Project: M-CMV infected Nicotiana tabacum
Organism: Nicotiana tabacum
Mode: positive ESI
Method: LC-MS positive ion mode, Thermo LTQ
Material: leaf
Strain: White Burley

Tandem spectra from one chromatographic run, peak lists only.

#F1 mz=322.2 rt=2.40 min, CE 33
142.9 ... 15%
160.0 ... 22%
185.1 ... 100%
186.1 ... 5%
202.0 ... 30%
203.1 ... 3%
278.3 ... 10%
304.2 ... 3%

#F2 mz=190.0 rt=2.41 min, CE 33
172.9 ... 100%

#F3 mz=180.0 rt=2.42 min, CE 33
123.1 ... 3%
132.1 ... 18%
133.0 ... 55%
134.0 ... 39%
135.1 ... 8%
146.9 ... 5%
148.0 ... 6%
151.1 ... 5%
151.9 ... 4%
161.0 ... 10%
162.1 ... 18%
163.1 ... 100%

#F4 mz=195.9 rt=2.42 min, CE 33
163.1 ... 11%
164.0 ... 100%
177.1 ... 4%
178.0 ... 5%
181.6 ... 4%

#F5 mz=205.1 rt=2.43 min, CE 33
149.0 ... 10%
158.0 ... 5%
169.0 ... 11%
170.2 ... 30%
186.1 ... 54%
187.1 ... 100%
188.0 ... 6%

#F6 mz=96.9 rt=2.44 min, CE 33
68.9 ... 1%
97.0 ... 100%

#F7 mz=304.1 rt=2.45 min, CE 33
199.3 ... 23%
285.7 ... 10%
286.4 ... 34%
287.0 ... 100%

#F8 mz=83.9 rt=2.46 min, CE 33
83.0 ... 4%
83.9 ... 100%

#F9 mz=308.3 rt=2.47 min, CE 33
200.2 ... 10%
272.2 ... 100%
273.2 ... 17%
281.0 ... 6%

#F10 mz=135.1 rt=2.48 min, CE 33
88.9 ... 100%
107.0 ... 3%
135.0 ... 30%

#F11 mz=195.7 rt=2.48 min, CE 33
163.1 ... 28%
163.9 ... 100%
177.0 ... 7%
177.9 ... 7%
181.6 ... 6%

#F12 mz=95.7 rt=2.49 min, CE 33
94.8 ... 59%
95.9 ... 100%

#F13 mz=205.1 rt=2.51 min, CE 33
149.2 ... 6%
168.9 ... 11%
169.9 ... 25%
186.2 ... 45%
187.1 ... 100%
188.0 ... 7%

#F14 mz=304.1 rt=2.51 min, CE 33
199.1 ... 17%
225.0 ... 6%
285.4 ... 3%
286.8 ... 100%

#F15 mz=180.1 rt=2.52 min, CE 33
131.9 ... 17%
133.0 ... 89%
133.9 ... 81%
134.9 ... 17%
147.1 ... 5%
148.0 ... 8%
151.1 ... 6%
152.1 ... 3%
161.0 ... 12%
162.2 ... 25%
163.1 ... 100%

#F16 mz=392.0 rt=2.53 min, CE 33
148.9 ... 100%
150.0 ... 7%
167.0 ... 27%
260.7 ... 9%
278.9 ... 29%
344.2 ... 23%
345.3 ... 3%
373.1 ... 4%
374.2 ... 26%

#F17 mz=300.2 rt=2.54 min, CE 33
283.2 ... 100%

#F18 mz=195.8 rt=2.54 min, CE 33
163.1 ... 19%
163.9 ... 100%
177.0 ... 6%
178.0 ... 5%
181.9 ... 4%

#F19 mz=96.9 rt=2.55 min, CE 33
95.8 ... 81%
96.9 ... 100%

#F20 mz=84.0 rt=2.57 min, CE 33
83.2 ... 5%
84.0 ... 100%

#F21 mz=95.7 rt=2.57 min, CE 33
94.9 ... 71%
95.9 ... 100%

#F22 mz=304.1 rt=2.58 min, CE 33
199.1 ... 19%
286.9 ... 100%

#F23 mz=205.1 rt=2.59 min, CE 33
149.0 ... 8%
168.9 ... 8%
169.9 ... 26%
186.1 ... 46%
187.1 ... 100%
188.0 ... 7%

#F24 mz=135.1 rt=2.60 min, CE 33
89.0 ... 100%
106.9 ... 4%
135.0 ... 35%

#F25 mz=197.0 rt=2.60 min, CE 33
151.1 ... 8%
164.0 ... 28%
165.0 ... 4%
178.4 ... 17%
179.0 ... 100%

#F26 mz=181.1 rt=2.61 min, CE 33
132.1 ... 6%
133.0 ... 71%
134.1 ... 100%
135.0 ... 25%
149.0 ... 12%
152.0 ... 38%
153.0 ... 4%
162.0 ... 8%
162.9 ... 58%
164.0 ... 6%

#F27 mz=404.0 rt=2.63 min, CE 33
180.1 ... 4%
207.1 ... 23%
225.1 ... 100%
386.7 ... 4%

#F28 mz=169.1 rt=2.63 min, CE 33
150.3 ... 9%
150.9 ... 100%

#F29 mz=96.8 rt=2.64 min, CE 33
79.0 ... 1%
97.0 ... 100%

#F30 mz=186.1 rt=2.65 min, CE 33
110.0 ... 100%
111.0 ... 8%
157.0 ... 4%
167.1 ... 41%
168.1 ... 6%

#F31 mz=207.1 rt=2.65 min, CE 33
122.9 ... 7%
129.9 ... 13%
148.8 ... 19%
151.1 ... 18%
160.8 ... 13%
170.9 ... 18%
172.1 ... 8%
174.0 ... 58%
176.0 ... 14%
177.0 ... 8%
187.1 ... 17%
188.2 ... 100%
189.1 ... 82%
189.9 ... 9%

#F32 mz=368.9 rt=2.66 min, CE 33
110.0 ... 6%
185.1 ... 100%

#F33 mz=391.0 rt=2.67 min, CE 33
207.0 ... 100%

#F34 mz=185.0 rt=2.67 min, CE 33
109.0 ... 6%
109.9 ... 100%
156.9 ... 4%
166.3 ... 4%
167.1 ... 37%

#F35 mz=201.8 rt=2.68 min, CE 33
102.1 ... 8%
128.9 ... 8%
145.2 ... 19%
155.1 ... 20%
156.0 ... 14%
157.1 ... 7%
159.0 ... 11%
165.9 ... 10%
168.9 ... 16%
173.1 ... 17%
174.0 ... 15%
183.2 ... 86%
184.1 ... 100%
185.1 ... 50%

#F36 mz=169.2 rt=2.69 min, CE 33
141.1 ... 7%
149.9 ... 27%
151.0 ... 100%
152.0 ... 4%

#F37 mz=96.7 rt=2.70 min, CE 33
95.9 ... 74%
96.9 ... 100%

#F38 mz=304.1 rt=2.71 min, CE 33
198.9 ... 17%
286.8 ... 100%

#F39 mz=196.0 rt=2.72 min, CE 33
163.3 ... 20%
163.9 ... 100%
177.1 ... 5%
178.0 ... 4%
179.1 ... 4%
181.9 ... 5%

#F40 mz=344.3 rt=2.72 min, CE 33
327.3 ... 100%

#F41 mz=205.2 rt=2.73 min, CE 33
149.0 ... 8%
169.2 ... 10%
170.0 ... 23%
186.0 ... 40%
187.0 ... 100%
188.0 ... 6%

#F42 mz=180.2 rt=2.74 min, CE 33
132.1 ... 15%
133.0 ... 76%
134.0 ... 79%
135.0 ... 17%
148.0 ... 5%
151.0 ... 5%
152.0 ... 3%
161.1 ... 8%
162.1 ... 15%
163.2 ... 100%

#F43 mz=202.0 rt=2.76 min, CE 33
153.9 ... 5%
155.0 ... 28%
156.0 ... 100%
183.9 ... 4%
185.0 ... 11%

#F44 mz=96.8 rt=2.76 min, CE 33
96.2 ... 50%
97.0 ... 100%

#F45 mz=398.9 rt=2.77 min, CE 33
154.0 ... 15%
200.0 ... 100%

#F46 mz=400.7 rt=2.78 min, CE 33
154.0 ... 11%
155.0 ... 6%
200.0 ... 100%
201.2 ... 63%
202.1 ... 3%
253.2 ... 8%
270.3 ... 9%
288.3 ... 15%
366.3 ... 5%
382.3 ... 4%
383.4 ... 3%

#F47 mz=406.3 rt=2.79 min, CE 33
374.2 ... 100%
375.3 ... 18%

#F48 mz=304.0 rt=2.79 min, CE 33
199.1 ... 24%
223.1 ... 5%
225.0 ... 5%
285.4 ... 5%
286.3 ... 21%
286.9 ... 100%

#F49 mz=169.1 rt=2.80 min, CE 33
136.9 ... 3%
141.1 ... 24%
150.1 ... 48%
151.1 ... 100%
152.0 ... 64%

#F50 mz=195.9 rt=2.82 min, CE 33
163.1 ... 17%
163.9 ... 100%
177.1 ... 8%
178.1 ... 7%
179.1 ... 3%
181.3 ... 3%

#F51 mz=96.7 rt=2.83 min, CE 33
95.9 ... 74%
97.0 ... 100%

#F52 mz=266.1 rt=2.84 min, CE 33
86.9 ... 4%
145.1 ... 8%
162.9 ... 24%
180.4 ... 5%
181.1 ... 5%
231.0 ... 100%
247.1 ... 6%
248.2 ... 4%
249.1 ... 8%

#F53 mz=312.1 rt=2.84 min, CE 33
162.9 ... 6%
294.9 ... 100%

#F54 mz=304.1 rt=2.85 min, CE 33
199.0 ... 20%
285.2 ... 3%
286.2 ... 12%
286.9 ... 100%

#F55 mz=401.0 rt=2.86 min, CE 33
122.0 ... 4%
174.1 ... 18%
190.1 ... 35%
351.9 ... 100%
382.3 ... 4%
383.2 ... 7%
385.1 ... 3%

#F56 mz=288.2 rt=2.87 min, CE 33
160.9 ... 9%
180.1 ... 7%
217.1 ... 10%
235.0 ... 18%
252.3 ... 18%
253.0 ... 92%
270.3 ... 29%
271.0 ... 100%

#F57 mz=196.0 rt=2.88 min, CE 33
163.3 ... 25%
164.1 ... 100%
177.1 ... 6%
177.9 ... 6%
178.9 ... 3%
181.6 ... 6%

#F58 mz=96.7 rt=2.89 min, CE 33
69.0 ... 1%
96.8 ... 100%

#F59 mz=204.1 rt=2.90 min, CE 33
185.0 ... 5%
186.2 ... 17%
186.9 ... 100%

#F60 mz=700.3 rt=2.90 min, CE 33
205.0 ... 8%
234.9 ... 100%
271.2 ... 4%
291.2 ... 11%
323.3 ... 15%
341.2 ... 87%
358.8 ... 16%
406.2 ... 4%
519.3 ... 4%
520.1 ... 8%
520.9 ... 8%

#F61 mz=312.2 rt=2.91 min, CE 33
163.0 ... 8%
294.9 ... 100%

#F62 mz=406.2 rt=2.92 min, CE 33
259.2 ... 4%
374.3 ... 100%
375.3 ... 17%

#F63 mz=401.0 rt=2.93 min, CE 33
122.1 ... 3%
174.1 ... 18%
190.1 ... 27%
350.5 ... 4%
351.8 ... 100%
383.2 ... 4%

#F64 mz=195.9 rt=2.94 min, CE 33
163.2 ... 22%
163.9 ... 100%
177.0 ... 5%
178.0 ... 5%
181.7 ... 5%

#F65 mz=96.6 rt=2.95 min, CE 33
95.8 ... 90%
96.9 ... 100%

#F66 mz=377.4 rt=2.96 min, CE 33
243.1 ... 100%
244.1 ... 13%
359.2 ... 16%
360.2 ... 3%

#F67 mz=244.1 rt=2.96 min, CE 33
198.0 ... 100%
199.1 ... 4%
226.9 ... 10%

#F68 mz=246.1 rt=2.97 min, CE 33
198.9 ... 9%
200.0 ... 100%
201.1 ... 8%
228.8 ... 12%

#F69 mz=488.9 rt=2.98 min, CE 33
198.0 ... 19%
200.0 ... 16%
244.1 ... 100%
245.2 ... 22%
246.1 ... 76%

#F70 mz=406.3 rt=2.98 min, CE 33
374.3 ... 100%
375.3 ... 18%

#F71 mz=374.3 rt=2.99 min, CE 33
185.1 ... 39%
212.0 ... 100%
213.1 ... 25%
243.2 ... 8%
246.1 ... 12%
313.2 ... 8%
328.2 ... 7%
341.0 ... 17%
342.9 ... 59%
355.1 ... 7%
356.3 ... 9%
357.1 ... 16%
358.9 ... 9%
360.9 ... 53%

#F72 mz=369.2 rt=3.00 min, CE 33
172.1 ... 4%
190.1 ... 100%
351.8 ... 3%

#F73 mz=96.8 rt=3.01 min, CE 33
55.0 ... 1%
96.9 ... 100%

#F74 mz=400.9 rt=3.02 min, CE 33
174.1 ... 19%
190.0 ... 35%
343.2 ... 5%
351.1 ... 14%
352.1 ... 100%
357.4 ... 8%
383.3 ... 5%

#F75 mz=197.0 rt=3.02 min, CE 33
150.0 ... 5%
151.1 ... 7%
164.0 ... 10%
177.9 ... 77%
179.0 ... 100%

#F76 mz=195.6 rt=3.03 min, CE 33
150.1 ... 7%
163.9 ... 4%
176.9 ... 3%
177.9 ... 100%

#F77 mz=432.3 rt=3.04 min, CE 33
198.2 ... 9%
216.0 ... 17%
234.1 ... 99%
252.1 ... 86%
269.5 ... 6%
270.1 ... 77%
396.1 ... 6%
414.3 ... 14%
415.3 ... 100%

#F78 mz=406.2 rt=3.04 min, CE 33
209.2 ... 35%
227.0 ... 14%
374.3 ... 100%
375.3 ... 15%

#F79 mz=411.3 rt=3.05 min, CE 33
201.1 ... 40%
203.0 ... 97%
231.1 ... 17%
249.3 ... 76%
291.4 ... 14%
327.2 ... 63%
328.2 ... 12%
351.5 ... 18%
353.2 ... 12%
355.4 ... 100%
356.4 ... 21%
392.8 ... 12%
393.5 ... 82%
394.5 ... 14%

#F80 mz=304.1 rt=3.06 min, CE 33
199.1 ... 18%
285.5 ... 5%
286.9 ... 100%

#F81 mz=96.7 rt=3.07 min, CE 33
95.9 ... 96%
96.9 ... 100%

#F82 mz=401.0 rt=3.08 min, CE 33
130.0 ... 3%
173.9 ... 20%
190.1 ... 42%
239.2 ... 5%
351.3 ... 17%
352.0 ... 100%

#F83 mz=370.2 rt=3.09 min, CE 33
176.9 ... 18%
190.0 ... 8%
327.6 ... 7%
335.1 ... 100%
352.1 ... 8%
352.8 ... 46%

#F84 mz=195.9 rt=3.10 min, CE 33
162.9 ... 11%
163.9 ... 100%
177.1 ... 5%
178.1 ... 6%
181.7 ... 4%

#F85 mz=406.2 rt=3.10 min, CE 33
374.4 ... 100%
375.3 ... 17%

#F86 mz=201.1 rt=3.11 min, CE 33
154.0 ... 7%
183.1 ... 12%
184.1 ... 100%

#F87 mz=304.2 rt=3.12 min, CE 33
199.1 ... 27%
285.2 ... 4%
286.4 ... 40%
287.1 ... 100%

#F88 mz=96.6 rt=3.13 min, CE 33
95.9 ... 100%
96.9 ... 94%

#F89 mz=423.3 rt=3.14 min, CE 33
261.2 ... 100%
262.1 ... 12%

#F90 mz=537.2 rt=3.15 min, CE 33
281.1 ... 6%
301.1 ... 3%
343.2 ... 31%
357.3 ... 17%
375.2 ... 41%
503.1 ... 5%
505.2 ... 3%
519.2 ... 100%
520.1 ... 4%

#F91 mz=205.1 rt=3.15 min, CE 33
148.8 ... 10%
169.1 ... 9%
170.1 ... 26%
186.1 ... 49%
187.0 ... 100%
188.0 ... 7%
